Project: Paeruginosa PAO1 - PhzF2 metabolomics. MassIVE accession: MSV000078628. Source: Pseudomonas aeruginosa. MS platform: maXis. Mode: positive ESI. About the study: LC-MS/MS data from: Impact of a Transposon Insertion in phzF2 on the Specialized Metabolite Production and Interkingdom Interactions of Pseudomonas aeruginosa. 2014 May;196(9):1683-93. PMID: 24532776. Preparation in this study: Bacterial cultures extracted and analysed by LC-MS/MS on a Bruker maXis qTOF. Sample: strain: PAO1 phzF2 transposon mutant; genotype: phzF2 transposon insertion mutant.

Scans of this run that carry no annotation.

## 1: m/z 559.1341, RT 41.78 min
25-100%: 559.134. 0-25%: 188.956 198.979 209.030 220.962 223.058 226.964 228.013 277.936 283.047 299.066 301.083 357.763 401.237 423.175 427.257 460.306 557.286.

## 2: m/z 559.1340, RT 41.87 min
25-100%: 559.132. 0-25%: 136.011 170.041 205.087 225.041 226.061 283.273 283.981 285.061 315.167 353.276 358.070 363.208 465.509 466.239 495.269 556.580 557.438.

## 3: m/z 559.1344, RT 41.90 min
25-100%: 559.134. 0-25%: 145.065 158.961 208.972 213.006 216.926 225.045 227.015 228.014 283.064 285.018 287.190 314.279 357.065 366.150 371.119 489.316 557.445.

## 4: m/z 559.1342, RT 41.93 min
25-100%: 559.132. 0-25%: 103.131 158.963 188.967 195.105 218.003 277.144 285.095 287.007 299.051 344.119 353.274 359.220 386.173 409.137 443.323 557.261 557.398.

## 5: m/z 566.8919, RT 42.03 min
25-100%: 158.964 226.952. 0-25%: 90.975 106.046 159.962 160.969 196.103 226.865 227.962 228.959 243.087 294.939 296.953 362.917 363.300 563.455 564.131 565.146.

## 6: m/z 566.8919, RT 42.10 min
25-100%: 158.964 226.951. 0-25%: 90.977 119.080 228.952 264.148 294.942 295.043 360.310 383.250 565.279.

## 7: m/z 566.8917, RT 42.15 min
25-100%: 158.964 226.951. 0-25%: 90.978 159.967 161.022 227.960 228.956 294.941 305.248 399.186 401.184 432.292 510.343 527.807 565.304.

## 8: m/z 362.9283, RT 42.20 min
25-100%: 158.964. 0-25%: 90.980 120.972 149.055 157.083 159.971 191.191 225.107 226.946 226.970 249.122 265.096 268.303 280.132 303.149 316.143 343.230 361.225.

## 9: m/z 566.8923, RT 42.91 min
25-100%: 158.964 226.952. 0-25%: 90.978 161.018 195.102 227.960 294.938 379.211 497.385 565.286 565.361.

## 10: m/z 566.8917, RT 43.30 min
25-100%: 158.964 226.952. 0-25%: 159.967 194.993 198.983 227.955 294.940 565.283.

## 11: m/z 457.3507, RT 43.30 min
25-100%: 457.351. 0-25%: 113.097 121.016 133.015 150.048 151.044 156.077 175.022 208.964 255.058 369.229 387.262 413.273 414.268 415.281 435.310 446.866 455.311.

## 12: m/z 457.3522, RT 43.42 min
25-100%: 457.349. 0-25%: 121.009 133.050 149.030 167.051 190.024 217.043 255.932 321.246 325.270 327.200 339.267 393.200 414.263 441.255 453.036 455.128 455.312.

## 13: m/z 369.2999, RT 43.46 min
25-100%: 369.297. 0-25%: 106.091 123.038 137.014 163.073 215.000 234.145 268.271 283.027 283.278 324.339.

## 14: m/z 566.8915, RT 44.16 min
25-100%: 158.965 226.952 294.937. 0-25%: 90.977 158.916 159.005 159.119 195.102 225.018 227.954 228.947 228.990 363.248 373.284 433.233 497.275 564.377 565.293.

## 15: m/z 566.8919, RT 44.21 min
25-100%: 158.964 226.952. 0-25%: 90.977 139.141 159.972 161.014 195.101 227.959 228.955 229.008 249.079 294.941 295.939 296.942 315.172 321.140 437.187 564.603.

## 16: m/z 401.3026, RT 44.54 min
25-100%: 401.303. 0-25%: 128.048 129.984 135.018 154.063 158.956 170.033 215.984 226.946 265.971 284.280 287.088 311.309 340.349 341.360 363.262 399.262 399.303.

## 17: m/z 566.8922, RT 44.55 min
25-100%: 158.964 226.953. 0-25%: 90.978 161.012 188.964 209.009 244.964 251.117 278.155 294.940 362.925 389.888 391.080 412.326 469.355 500.388 533.241 565.281.

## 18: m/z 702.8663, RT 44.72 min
25-100%: 158.964 226.952 294.939 362.928. 0-25%: 90.980 227.957 295.948 296.949 301.209 397.285 430.919 701.234.

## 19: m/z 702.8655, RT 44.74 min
25-100%: 226.953 294.939 362.927. 0-25%: 158.964 227.953 295.943 363.930 430.914 701.240.

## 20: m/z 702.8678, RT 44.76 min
25-100%: 158.964 226.952. 0-25%: 227.954 228.956 294.941 362.930 430.914 701.242.

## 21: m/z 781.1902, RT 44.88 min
25-100%: 781.193. 0-25%: 158.963 174.938 207.998 226.950 244.964 281.049 294.920 340.072 357.072 373.094 496.849 503.112 520.366 569.421 610.532 777.115 779.555.

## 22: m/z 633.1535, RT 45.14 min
25-100%: 158.964 226.951 633.150. 0-25%: 90.984 159.971 227.954 228.960 294.940 430.908.

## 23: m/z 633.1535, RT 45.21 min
25-100%: 158.964 226.951 633.152. 0-25%: 90.976 227.958 294.937 362.931 430.906 430.933.

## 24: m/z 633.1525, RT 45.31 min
25-100%: 158.966 226.953 633.155. 0-25%: 227.951 228.958 294.941 362.931.

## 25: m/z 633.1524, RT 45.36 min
25-100%: 158.964 226.951 633.149. 0-25%: 227.958 294.940 362.931.

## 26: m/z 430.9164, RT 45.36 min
25-100%: 158.965 226.952. 0-25%: 90.977 135.048 156.986 158.923 161.021 176.980 178.994 180.978 217.128 227.957 229.007 235.074 294.933 310.276 311.302 429.315.

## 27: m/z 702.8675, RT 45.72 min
25-100%: 226.953. 0-25%: 158.965 227.955 294.942 362.930 430.918 498.901 701.260.

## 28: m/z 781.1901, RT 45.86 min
25-100%: 781.188. 0-25%: 164.007 174.942 207.992 223.059 236.096 273.075 286.987 362.928 432.089 437.168 451.237 634.293 643.473 644.465 778.506 779.191 779.532.

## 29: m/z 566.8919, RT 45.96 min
25-100%: 158.965 226.952. 0-25%: 90.978 139.132 227.962 281.734 294.939 360.161 362.924 498.389 564.330.

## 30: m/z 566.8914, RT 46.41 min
25-100%: 158.964 226.952. 0-25%: 124.936 159.965 176.013 181.090 227.957 246.139 250.179 283.104 294.942 366.916.

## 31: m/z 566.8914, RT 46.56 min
25-100%: 158.965 226.952 294.939. 0-25%: 90.981 139.087 160.972 161.020 193.023 228.962 230.986 247.997 277.143 293.150 361.222 430.918 431.260 519.372 553.348.

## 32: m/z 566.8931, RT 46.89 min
25-100%: 158.964 226.952. 0-25%: 159.971 160.972 209.064 227.955 228.962 229.962 288.140 294.937 366.904 434.877 564.344.

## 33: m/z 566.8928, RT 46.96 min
25-100%: 158.964 226.951. 0-25%: 159.969 227.959 294.939 362.923.

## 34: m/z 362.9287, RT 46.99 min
25-100%: 158.964. 0-25%: 84.072 90.978 136.053 147.104 159.204 159.958 161.017 173.017 178.088 180.986 216.938 226.868 226.952 227.948 290.102 321.254 361.047.

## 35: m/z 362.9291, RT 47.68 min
25-100%: 90.978 158.965. 0-25%: 123.042 123.084 135.044 142.942 144.986 176.967 179.003 205.085 214.030 226.950 228.956 235.089 251.083 325.171 329.288 347.145.

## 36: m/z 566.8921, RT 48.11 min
25-100%: 158.964 226.953. 0-25%: 90.978 102.123 153.954 159.972 161.028 173.087 227.957 294.940 341.382 497.380.

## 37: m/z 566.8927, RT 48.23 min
25-100%: 158.965 226.952. 0-25%: 90.981 159.967 160.961 174.088 176.980 195.098 198.982 225.743 227.956 228.957 294.939 362.927 564.479.

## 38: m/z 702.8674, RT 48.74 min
25-100%: 158.964 226.952 294.939. 0-25%: 90.979 227.958 228.952 295.945 362.928 430.919 665.591 700.540.

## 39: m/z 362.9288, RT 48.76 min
25-100%: 158.963. 0-25%: 90.978 91.981 105.028 159.193 159.965 185.112 221.075 226.959 232.164 295.160 296.124 306.157 321.112 361.146.

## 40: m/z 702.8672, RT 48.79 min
25-100%: 226.952. 0-25%: 158.964 227.956 294.938 362.927 430.912.

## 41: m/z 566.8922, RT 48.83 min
25-100%: 158.964 226.951. 0-25%: 90.979 193.161 227.955 294.940 366.900 394.218 498.392 519.345 565.285 565.338.

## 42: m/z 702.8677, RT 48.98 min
25-100%: 226.952. 0-25%: 158.963 227.953 228.955 294.940 362.928 430.912 431.919 498.894.

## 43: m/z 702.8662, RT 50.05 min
25-100%: 226.953. 0-25%: 158.965 227.955 228.954 294.942 362.929 430.914.

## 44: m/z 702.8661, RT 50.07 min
25-100%: 158.966 226.954 294.940. 0-25%: 90.979 362.929 430.916.

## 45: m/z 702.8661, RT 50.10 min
25-100%: 158.965 226.953 294.939. 0-25%: 227.953 362.929 430.912.

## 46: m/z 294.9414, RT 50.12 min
25-100%: 158.965. 0-25%: 90.979 91.973 99.099 108.990 117.970 131.960 176.974 255.110.

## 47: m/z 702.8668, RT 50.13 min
25-100%: 226.954 294.943. 0-25%: 158.964 227.957 228.960 362.927 430.918.

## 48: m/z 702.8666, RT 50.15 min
25-100%: 158.966 226.954 294.942. 0-25%: 227.956 362.928 430.921.

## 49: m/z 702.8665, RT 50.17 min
25-100%: 158.965 226.954 294.942. 0-25%: 90.980 227.957 362.931 430.914.

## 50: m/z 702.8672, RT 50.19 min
25-100%: 226.954. 0-25%: 158.965 227.957 294.942 362.930 430.917.

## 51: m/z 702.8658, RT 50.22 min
25-100%: 158.965 226.953. 0-25%: 227.958 228.955 294.941 362.930 363.934 430.920.

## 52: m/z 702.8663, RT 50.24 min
25-100%: 226.954. 0-25%: 158.965 227.955 228.957 294.942 362.929 430.922.

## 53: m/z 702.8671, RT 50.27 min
25-100%: 226.954. 0-25%: 158.964 227.965 294.941 362.927 430.919.

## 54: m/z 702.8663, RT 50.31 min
25-100%: 158.966 226.953. 0-25%: 227.957 294.940 295.943 362.928 430.920.

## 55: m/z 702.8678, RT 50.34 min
25-100%: 158.965 226.953. 0-25%: 227.956 294.939 362.931 430.917.

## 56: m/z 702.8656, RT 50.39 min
25-100%: 158.964 226.952. 0-25%: 227.954 294.940 362.927 430.919.

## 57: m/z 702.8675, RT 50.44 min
25-100%: 226.953. 0-25%: 158.965 227.958 228.954 294.940 297.090 355.073 362.929 430.916.

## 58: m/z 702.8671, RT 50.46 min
25-100%: 158.966 226.953 294.940. 0-25%: 227.951 228.959 299.069 341.020 355.072 356.078 357.064 362.931 363.933 371.110 430.920.

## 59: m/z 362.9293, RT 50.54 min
25-100%: 158.965. 0-25%: 90.977 106.038 115.019 120.966 130.974 149.004 149.032 160.964 161.202 176.978 204.066 226.956 235.129 279.747 301.110 305.162.

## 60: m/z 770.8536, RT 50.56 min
25-100%: 226.952 294.941 362.928. 0-25%: 158.964 195.004 227.950 228.956 295.941 296.951 363.938 371.100 430.912 498.907 551.296 566.897 577.518 578.530.

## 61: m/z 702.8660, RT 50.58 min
25-100%: 158.965 226.952 294.939 355.073. 0-25%: 149.046 223.064 224.065 281.051 297.083 299.063 341.016 356.068 357.072 359.031 362.927 371.102 429.090 430.091.

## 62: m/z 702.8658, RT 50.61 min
25-100%: 226.953 355.071. 0-25%: 149.044 158.965 207.035 223.065 224.064 294.941 297.083 299.065 356.071 357.070 359.031 362.927 371.104 372.101 429.093 430.087.

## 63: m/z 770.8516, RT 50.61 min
25-100%: 226.954 294.942 362.930. 0-25%: 135.002 158.965 195.005 355.068 430.916 498.904.

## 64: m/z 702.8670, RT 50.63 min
25-100%: 158.965 223.066 226.953 294.937 355.070 356.069 371.104. 0-25%: 149.047 224.067 266.999 281.055 299.062 357.068 359.035 362.933 372.102 429.090 430.087.

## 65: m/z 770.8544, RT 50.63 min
25-100%: 226.953 294.941 362.928. 0-25%: 95.090 140.072 158.964 195.005 221.090 226.055 227.956 242.928 252.966 371.100 430.914 495.422 498.901 578.542 769.353.

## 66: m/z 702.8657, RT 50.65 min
25-100%: 223.066 226.952 294.941 355.071 356.071 362.929 371.103 372.105 429.092 430.095 430.915 445.122. 0-25%: 297.084 298.088 373.098 446.127 447.119 498.903.

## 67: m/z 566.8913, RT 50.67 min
25-100%: 158.965 226.953. 0-25%: 90.980 151.066 173.117 198.969 227.964 239.099 241.091 293.018 294.944 305.152 429.334 465.235 481.236 483.244.

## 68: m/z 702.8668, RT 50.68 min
25-100%: 158.964 223.064 226.954 294.938 355.073 371.104 429.090. 0-25%: 225.046 266.999 281.052 297.084 299.063 341.020 342.015 356.075 357.070 362.928 430.091.

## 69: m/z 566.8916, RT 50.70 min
25-100%: 158.965 226.952. 0-25%: 90.979 148.129 213.004 227.958 277.142 294.939 367.294 429.331 461.353 463.205 465.232 481.217 483.246.

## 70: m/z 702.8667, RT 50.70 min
25-100%: 226.952 355.072 356.074 371.104. 0-25%: 158.964 223.064 225.044 281.050 294.940 297.083 299.061 341.020 357.072 359.031 360.028 362.930 372.103 429.091.

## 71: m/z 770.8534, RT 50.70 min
25-100%: 226.952 362.928. 0-25%: 90.976 122.060 142.097 158.965 194.974 195.003 227.954 294.939 363.938 371.095 430.916 496.412 498.902 566.901 578.516 609.324.

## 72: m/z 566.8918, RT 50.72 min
25-100%: 158.965 226.953. 0-25%: 90.980 120.975 142.950 159.969 161.017 162.054 226.043 227.197 227.955 252.883 287.159 294.939 296.155 435.277 465.235 483.251.

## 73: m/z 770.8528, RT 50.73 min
25-100%: 226.952 294.938 362.929 430.916. 0-25%: 150.983 157.106 158.964 195.004 210.081 224.126 227.952 264.184 295.950 296.046 322.926 355.067 367.168 383.910.

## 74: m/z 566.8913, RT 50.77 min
25-100%: 158.964 226.953 483.254. 0-25%: 120.968 121.073 133.089 159.963 188.050 210.087 221.093 227.952 228.956 249.117 294.941 362.933 365.097 463.243 465.243.

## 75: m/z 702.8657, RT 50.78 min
25-100%: 158.966 223.066 226.952 281.051 355.072 356.073 371.105. 0-25%: 224.062 285.010 294.939 299.062 341.020 357.066 359.028 362.929 372.095 429.089 431.085.
